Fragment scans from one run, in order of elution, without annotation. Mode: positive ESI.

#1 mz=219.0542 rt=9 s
54.9847|45
71.9487|31
98.9699|999
116.9786|31
158.9869|262
159.0227|155
176.9979|35
177.0328|22

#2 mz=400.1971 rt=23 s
136.9381|180
161.1352|504
207.1388|239
224.1654|422
229.1238|77
236.0092|118
284.0782|380
304.0514|67
365.1636|475
400.1946|999

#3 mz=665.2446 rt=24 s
136.9400|276
220.9419|213
292.8712|362
315.1318|261
318.9206|266
320.9191|204
482.9189|253
484.9236|462
629.2103|277
665.2466|999

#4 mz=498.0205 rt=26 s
136.9398|108
218.9434|45
234.9179|39
316.9224|60
317.9223|71
337.0468|93
399.9278|35
400.0454|180
416.0188|999
498.0205|304

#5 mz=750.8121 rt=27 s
292.8774|787
316.9191|376
456.8840|295
472.8584|602
512.8745|213
554.8577|507
570.8329|642
586.8074|228
652.8307|652
750.8118|999

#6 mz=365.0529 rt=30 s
245.0845|56
263.0958|27
267.0762|98
283.0503|999
305.1068|309
323.1146|32
365.0538|189

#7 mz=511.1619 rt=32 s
245.0856|45
263.0966|18
267.0764|134
283.0496|821
305.1048|69
451.2152|326
452.2204|24
469.2272|81
511.1627|999

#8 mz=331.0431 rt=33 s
138.0205|93
181.0625|112
207.0476|108
225.0542|247
243.0604|79
251.0324|159
269.0439|357
270.9501|88
287.0569|402
331.0465|999

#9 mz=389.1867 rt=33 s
105.0707|404
106.0737|249
107.0770|53
116.9673|169
121.0669|55
122.0685|53
195.0359|515
285.0772|67
371.0533|73
389.1866|999

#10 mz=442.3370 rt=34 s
59.0513|136
117.0909|185
175.1316|175
219.1713|30
233.1770|70
281.0615|31
283.0413|25
291.2161|109
425.3117|999
442.3381|830

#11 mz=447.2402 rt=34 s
59.0630|313
60.0654|61
194.1204|34
195.1202|37
283.0454|44
327.0900|132
387.0984|60
412.1732|26
430.1966|44
447.2390|999

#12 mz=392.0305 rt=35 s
271.9336|378
288.0587|369
293.1870|124
302.1875|126
331.0316|132
332.0476|999
357.2454|137
374.2584|420
375.2442|280
376.2528|140

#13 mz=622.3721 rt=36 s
203.1415|30
219.1737|914
267.1183|73
387.1808|255
404.2007|33
404.2136|80
426.1416|32
428.1301|60
428.1900|23
622.3716|999

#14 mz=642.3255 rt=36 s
105.0674|41
387.1816|197
398.2440|190
404.2071|53
404.2349|24
410.1715|33
414.2156|999
415.2062|103
642.3271|340

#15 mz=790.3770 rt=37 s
267.1237|27
387.1798|300
404.2064|167
414.2156|999
415.2186|947
790.3785|50

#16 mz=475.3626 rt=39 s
59.0623|66
100.1123|100
293.1884|22
302.1861|36
376.2599|885
415.2148|23
475.3657|999

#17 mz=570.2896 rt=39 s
116.9683|109
134.9776|25
195.0353|971
371.2260|26
376.2563|23
570.2864|999

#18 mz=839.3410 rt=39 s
376.2603|32
377.2617|21
425.1367|277
453.1676|999
464.3285|23
839.3395|162

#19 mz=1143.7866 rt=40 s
376.2600|532
393.2868|999
751.5122|291
768.5401|833
1143.7915|203

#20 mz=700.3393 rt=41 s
201.0555|79
286.1429|999
414.2173|116
415.2163|137

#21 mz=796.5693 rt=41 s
376.2590|370
421.3172|999
796.5676|102

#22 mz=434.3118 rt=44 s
59.0629|185
119.0859|37
120.0891|24
121.0926|7
135.0809|16
136.0847|11
283.1433|6
376.2590|24
417.2175|116
434.3123|999

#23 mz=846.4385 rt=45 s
119.0862|100
135.0813|24
281.1407|53
397.1935|21
415.2105|999
432.2372|428
846.4360|244

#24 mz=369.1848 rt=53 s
83.0513|108
131.0864|20
175.0146|71
249.1102|36
257.0544|161
313.1199|999
351.2893|35
352.2238|41
369.1808|634

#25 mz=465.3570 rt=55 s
59.0633|222
165.0333|70
195.0361|84
361.2335|71
411.3347|86
429.3228|140
429.3402|232
447.3448|475
448.2095|999
465.3544|665

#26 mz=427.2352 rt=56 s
59.0626|365
233.1037|13
322.9731|15
324.3275|19
363.3330|8
391.3219|35
409.3570|17
410.2284|21
410.2856|17
427.2364|999

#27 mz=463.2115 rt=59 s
59.0624|262
195.0376|24
342.0203|16
376.2599|46
403.0753|17
403.1348|16
418.3102|37
445.3296|37
446.1190|26
463.2109|999

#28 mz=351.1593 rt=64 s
193.0680|559
221.0908|65
230.2452|70
231.0777|263
232.9834|170
233.0516|47
233.0688|70
259.0789|160
277.0832|999
315.2755|109

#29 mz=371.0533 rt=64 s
59.0627|666
116.9686|280
175.0222|152
195.0337|562
231.0801|175
268.2639|999
280.0943|96
293.0044|394
315.1370|980
371.0491|443

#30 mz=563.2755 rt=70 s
59.0618|116
268.1690|48
371.3035|76
466.3683|107
483.3987|108
503.3022|89
505.3132|111
519.2532|67
521.3071|68
563.2722|999

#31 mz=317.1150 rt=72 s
98.9755|72
196.9151|97
214.9566|103
246.2292|70
256.9636|856
257.9727|101
274.9796|192
282.2521|205
300.2631|215
317.1161|999

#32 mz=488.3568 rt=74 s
133.0856|92
177.1131|60
209.1152|53
233.1902|107
359.2030|241
391.3470|60
417.3667|66
453.3351|45
471.3319|554
488.3545|999

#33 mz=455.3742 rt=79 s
149.0235|343
184.0696|190
319.2686|669
349.3394|262
377.3594|273
391.3527|370
395.3308|558
401.3472|375
419.3624|479
455.3781|999

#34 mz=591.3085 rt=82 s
59.0623|59
291.2327|22
449.1448|24
511.4359|24
531.2659|19
531.3268|22
532.2511|109
533.3469|37
574.4008|155
591.3112|999

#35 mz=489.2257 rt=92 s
59.0637|199
105.0702|452
119.0515|141
195.0312|248
237.0789|75
369.1883|124
383.1486|301
383.1666|47
436.3746|101
489.2234|999

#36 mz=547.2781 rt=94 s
59.0627|179
104.1080|126
124.9993|52
184.0735|869
185.0760|210
292.2334|52
404.2354|70
529.3508|296
530.3751|357
547.2809|999

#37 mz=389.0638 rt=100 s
116.9685|257
134.9792|39
195.0364|999
371.0568|193
389.0674|45

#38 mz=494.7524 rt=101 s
104.1083|334
184.0741|999
375.1896|380
435.1742|512
440.3685|412
441.3286|413
459.3655|316
473.2750|320
477.2108|429
477.2377|536

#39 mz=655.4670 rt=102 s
339.2651|86
414.3011|999
432.3110|84
528.3047|27
534.2902|43
535.2865|28
595.3122|491
620.4324|155
638.4395|31
655.4688|662

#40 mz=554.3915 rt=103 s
104.1077|35
184.0739|142
478.3279|88
496.3396|999
554.3919|100

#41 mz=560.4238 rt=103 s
133.0798|256
305.2568|269
403.2372|510
437.2009|398
459.2627|204
463.4036|205
501.2335|533
501.2580|498
518.3238|361
543.3944|999

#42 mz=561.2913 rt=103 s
59.0619|136
290.2808|12
339.2538|26
367.1824|82
502.2403|24
518.3187|24
544.4133|41
561.2955|999

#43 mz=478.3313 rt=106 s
183.0437|43
229.0035|91
230.0062|31
377.0871|29
380.1111|29
405.1257|49
433.1550|71
436.1727|171
461.1867|244
478.3297|999

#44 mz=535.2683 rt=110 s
59.0621|162
195.0367|21
432.9781|16
435.1713|20
475.2242|27
476.2247|38
479.2704|26
500.3827|22
517.3874|22
535.2748|999

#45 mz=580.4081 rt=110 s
104.1072|30
184.0732|120
504.3437|61
522.3556|999
580.4059|104

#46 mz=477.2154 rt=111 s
117.0087|73
147.0224|50
165.0307|146
183.0413|263
229.0024|649
271.0536|38
379.1072|194
417.1438|45
435.1720|999
477.2131|631

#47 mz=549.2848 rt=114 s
59.0627|167
184.0725|49
185.0776|15
195.0362|25
435.1775|17
489.1746|13
490.2374|21
531.4288|9
547.5357|10
549.2877|999

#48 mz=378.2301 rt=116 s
256.9646|82
257.9611|49
279.0913|27
319.1966|999
319.2884|23
320.1919|29
337.1999|133
337.2223|32
378.2296|159

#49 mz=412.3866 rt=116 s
59.0615|999
100.1085|72
149.0248|230
217.0186|698
218.0200|718
293.0022|199
311.0165|95
354.3253|101
359.2893|102
377.2928|261

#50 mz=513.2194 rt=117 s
148.8887|26
184.0729|22
232.9829|103
250.9911|56
319.1952|127
457.1511|813
496.3969|23
513.2222|999

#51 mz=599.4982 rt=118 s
59.0628|23
319.1951|999
337.2055|147
526.2877|22
599.5008|88

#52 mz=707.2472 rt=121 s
217.0167|27
232.9841|25
250.9889|21
324.9078|66
427.0131|593
445.0226|142
457.1500|268
513.2189|235
645.2808|31
707.2493|999

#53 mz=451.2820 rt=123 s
59.0626|596
195.0374|109
306.8793|71
352.3221|204
390.9764|273
391.1938|69
397.3042|139
433.3399|73
434.1566|125
451.2798|999

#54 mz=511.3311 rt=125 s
86.0977|41
104.1080|220
105.1111|63
124.9998|60
166.0626|22
184.0739|999
185.0771|276
328.2947|58
434.2773|25
493.3494|492

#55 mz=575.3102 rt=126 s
59.0634|214
195.0399|27
291.2357|33
515.2366|43
532.3198|44
532.3408|105
533.3329|49
533.3607|59
557.4516|130
575.3123|999

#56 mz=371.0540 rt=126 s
59.0624|215
116.9669|296
195.0359|550
268.2642|159
268.9508|94
311.0027|180
329.0053|210
336.3268|97
355.0638|108
371.0573|999

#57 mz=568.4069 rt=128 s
104.1068|25
184.0732|156
374.3006|25
492.3447|68
510.3551|999
568.4023|114

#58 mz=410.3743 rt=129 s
59.0627|529
149.0235|161
167.0333|18
261.1463|14
279.1593|19
352.3206|17
375.2462|13
393.2301|45
393.3167|22
410.3754|999

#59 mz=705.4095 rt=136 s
59.0628|40
217.0182|426
448.9937|24
455.1367|237
511.1983|999
511.3571|57
705.4113|973

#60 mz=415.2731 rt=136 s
295.1949|999
296.1974|22
313.2059|267
355.2188|232
373.2261|58
373.2356|23

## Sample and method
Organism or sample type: Homo sapiens
Study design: Fasted plasma from bipolar disorder patients and healthy controls was profiled by lipidomics after a 7-day diet journaling period. The aim is to find differences in lipid concentrations between bipolar and control subjects while correcting for diet, age, gender and medication.
Clinical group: bipolar disorder (type I)
Material: fasted plasma
Method: positive mode QTOF
Data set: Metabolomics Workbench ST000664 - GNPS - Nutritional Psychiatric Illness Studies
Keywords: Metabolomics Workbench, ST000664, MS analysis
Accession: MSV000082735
